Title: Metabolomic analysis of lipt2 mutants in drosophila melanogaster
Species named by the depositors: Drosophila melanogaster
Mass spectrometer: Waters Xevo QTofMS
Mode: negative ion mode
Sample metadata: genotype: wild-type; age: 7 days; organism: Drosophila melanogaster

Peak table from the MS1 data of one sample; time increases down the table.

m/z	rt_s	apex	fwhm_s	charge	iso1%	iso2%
148.044	68	4.9e1	6	-	-	-
156.991	72	2.5e2	66	-	-	-
127.002	83	4.3e1	59	-	-	-
242.080	88	1.4e2	5	-	-	-
168.043	88	1.3e2	5	-	-	-
228.065	88	4.3e1	6	-	-	-
140.012	91	1.3e2	6	-	-	-
142.975	95	7.1e1	38	-	-	-
217.004	96	8.1e1	54	-	-	-
180.067	99	8.2e1	11	-	-	-
130.087	109	9.9e1	8	-	-	-
146.046	115	1.4e3	11	-	-	-
102.057	115	6.0e1	10	-	-	-
116.929	115	4.8e1	60	-	-	-
128.036	116	1.6e2	11	-	-	-
331.056	117	1.0e2	10	-	-	-
147.051	117	9.1e1	12	-	-	-
132.031	117	4.7e1	6	-	-	-
333.063	119	7.9e1	5	-	-	-
142.973	137	6.4e1	12	-	-	-
127.000	139	4.1e1	20	-	-	-
116.931	140	4.6e1	11	-	-	-
142.976	143	6.7e1	21	-	-	-
195.050	158	7.8e2	7	1	9	-
193.034	159	2.9e2	6	-	-	-
216.929	159	4.0e1	6	-	-	-
96.970	159	2.0e3	6	-	-	-
194.946	159	1.2e3	4	-	-	-
176.936	159	8.2e2	4	-	-	-
292.924	159	3.3e2	4	-	-	-
78.960	159	2.6e2	5	-	-	-
330.880	159	1.2e2	5	-	-	-
390.900	159	9.4e1	4	-	-	-
526.831	159	5.4e1	6	-	-	-
624.795	159	4.4e1	4	-	-	-
134.944	160	6.4e1	7	-	-	-
399.093	160	5.1e1	4	-	-	-
134.895	161	2.0e2	9	-	-	-
132.947	161	1.9e2	6	-	-	-
232.902	161	1.2e2	6	-	-	-
136.892	161	7.9e1	8	1	18	-
226.996	161	2.3e2	6	1	10	44
170.901	162	5.3e1	8	-	-	-
116.928	163	6.1e1	18	-	-	-
217.050	163	4.1e1	7	-	-	-
70.948	164	7.8e1	10	-	-	-
72.945	165	6.8e1	9	-	-	-
200.095	165	5.4e1	6	-	-	-
142.978	171	5.1e1	8	-	-	-
183.016	171	4.3e2	4	1	8	-
167.021	172	5.5e2	4	1	8	-
259.021	176	6.4e2	6	1	7	-
356.998	176	4.3e1	5	-	-	-
99.010	183	7.3e1	7	-	-	-
175.025	183	5.9e1	4	-	-	-
112.987	184	4.5e1	10	-	-	-
127.002	185	4.7e1	28	-	-	-
156.991	187	2.3e2	35	-	-	-
142.974	188	6.7e1	26	-	-	-
289.031	194	1.1e2	6	-	-	-
217.007	194	4.7e1	8	-	-	-
259.022	196	2.7e2	9	-	-	-
431.036	199	5.1e1	5	-	-	-
134.894	200	1.7e2	10	-	-	-
268.980	200	5.2e1	7	-	-	-
171.004	201	4.2e3	6	1	5	2
343.018	201	1.7e3	4	1	8	3
171.234	201	2.5e2	4	-	-	-
515.031	201	2.3e2	4	-	-	-
78.960	201	2.3e2	4	-	-	-
552.984	201	8.1e1	4	-	-	-
136.891	201	7.4e1	7	-	-	-
268.985	201	6.4e1	6	-	-	-
270.931	201	6.0e1	6	-	-	-
725.003	201	5.8e1	4	-	-	-
116.929	203	4.4e1	18	-	-	-
217.049	203	4.3e1	13	-	-	-
244.939	204	6.8e1	5	-	-	-
200.097	207	4.8e1	8	-	-	-
70.947	208	8.8e1	13	-	-	-
202.094	208	4.5e1	11	-	-	-
72.944	208	7.4e1	14	-	-	-
103.004	210	4.6e1	6	-	-	-
193.034	211	2.1e2	5	-	-	-
171.011	214	8.0e1	4	-	-	-
89.024	215	1.3e3	5	1	4	-
217.007	215	6.9e1	12	-	-	-
187.040	215	2.2e2	5	-	-	-
267.073	222	2.4e2	8	1	14	-
179.057	222	9.6e1	6	-	-	-
134.895	240	9.2e1	26	-	-	-
217.048	241	4.9e1	8	-	-	-
174.099	242	3.5e2	7	-	-	-
164.070	242	7.0e1	6	-	-	-
116.929	247	4.9e1	87	-	-	-
128.035	253	1.5e2	4	-	-	-
217.004	255	7.0e1	25	-	-	-
142.975	258	7.0e1	59	-	-	-
72.946	258	5.8e1	11	-	-	-
70.948	261	8.0e1	31	-	-	-
142.974	275	8.1e1	15	-	-	-
134.895	283	5.8e1	13	-	-	-
127.001	285	5.7e1	92	-	-	-
87.009	293	1.9e2	7	1	4	-
160.936	295	5.2e1	76	-	-	-
217.003	304	7.5e1	43	-	-	-
147.066	311	1.2e3	6	1	7	2
134.896	312	6.3e1	27	1	15	-
323.029	321	1.9e2	5	-	-	-
304.065	323	7.2e1	6	-	-	-
302.067	325	1.9e2	5	-	-	-
326.111	325	1.9e2	6	1	19	-
266.089	325	1.3e2	6	-	-	-
312.094	325	8.1e1	5	-	-	-
134.048	325	4.8e1	6	-	-	-
134.897	327	8.3e1	8	-	-	-
134.894	328	6.6e1	38	-	-	-
217.003	330	7.6e1	14	-	-	-
142.975	334	8.5e1	59	-	-	-
130.945	334	6.2e1	36	-	-	-
217.009	337	6.2e1	4	-	-	-
100.934	341	6.0e1	87	-	-	-
203.083	346	5.4e1	4	-	-	-
117.019	351	3.0e3	9	1	6	2
73.031	351	3.7e2	8	1	5	-
273.004	351	4.9e1	5	-	-	-
99.010	352	8.9e1	8	-	-	-
362.052	353	1.0e2	6	-	-	-
347.041	358	1.1e2	5	1	18	-
217.003	358	5.8e1	17	-	-	-
134.896	365	5.9e1	41	-	-	-
142.976	365	8.6e1	48	-	-	-
100.935	370	6.4e1	24	-	-	-
190.017	370	4.1e1	6	-	-	-
217.005	373	7.2e1	54	-	-	-
130.945	374	6.0e1	23	-	-	-
700.074	381	4.7e1	6	-	-	-
662.099	381	3.4e2	4	1	30	8
540.052	381	1.3e2	6	1	19	7
698.076	381	7.5e1	4	-	-	-
112.041	382	6.3e1	39	-	-	-
736.035	382	4.1e1	6	-	-	-
142.976	388	9.0e1	11	-	-	-
127.002	388	6.8e1	38	-	-	-
197.809	393	6.5e1	13	-	-	-
133.014	394	3.0e3	6	1	5	2
115.004	394	4.8e2	7	1	5	-
133.217	394	9.5e1	5	-	-	-
197.812	395	7.8e1	11	-	-	-
195.811	395	5.0e1	13	-	-	-
194.082	399	1.0e2	6	1	15	-
230.060	399	6.3e1	4	-	-	-
192.068	400	9.1e1	6	-	-	-
122.024	403	4.5e1	3	-	-	-
147.029	404	1.2e3	7	1	6	2
129.019	404	3.8e2	7	1	8	-
184.059	410	4.9e1	7	-	-	-
184.063	413	4.7e1	9	-	-	-
161.044	414	1.1e2	6	-	-	-
115.005	416	6.9e1	13	-	-	-
346.054	416	2.5e3	5	1	13	4
693.115	416	5.1e2	4	1	27	-
731.067	416	1.1e2	4	-	-	-
444.031	416	1.1e2	6	1	18	-
419.990	416	5.1e1	8	-	-	-
430.015	416	4.3e1	4	-	-	-
134.895	420	5.3e1	18	-	-	-
217.001	420	4.5e1	8	-	-	-
217.004	423	5.2e1	6	-	-	-
184.061	424	5.4e1	14	-	-	-
174.040	430	9.4e2	6	1	8	-
114.021	430	4.2e1	7	-	-	-
217.004	434	5.6e1	8	-	-	-
158.989	441	5.0e1	27	-	-	-
188.056	442	2.0e2	5	-	-	-
145.014	443	4.3e2	5	1	7	-
101.025	443	2.3e2	5	-	-	-
218.103	447	4.9e2	6	1	11	-
254.078	447	1.0e2	6	1	15	-
217.006	449	4.2e1	6	-	-	-
115.004	451	5.1e2	6	1	6	-
130.944	451	7.2e1	75	1	13	-
134.894	452	6.3e1	13	-	-	-
96.960	470	2.0e2	5	-	-	-
134.894	470	9.2e1	8	-	-	-
87.046	470	5.5e1	10	-	-	-
191.094	470	4.1e1	5	-	-	-
726.008	473	4.8e1	4	-	-	-
195.810	473	4.1e1	8	-	-	-
191.090	479	4.7e1	11	-	-	-
129.020	489	5.3e1	8	-	-	-
158.990	492	4.3e1	70	-	-	-
129.019	493	6.9e1	14	-	-	-
565.048	493	2.0e2	6	1	16	4
602.997	493	5.8e1	5	-	-	-
603.006	495	4.5e1	5	-	-	-
127.000	498	7.3e1	13	-	-	-
606.073	501	2.8e2	4	1	20	-
644.031	502	5.9e1	5	1	24	16
169.051	507	8.8e1	24	-	-	-
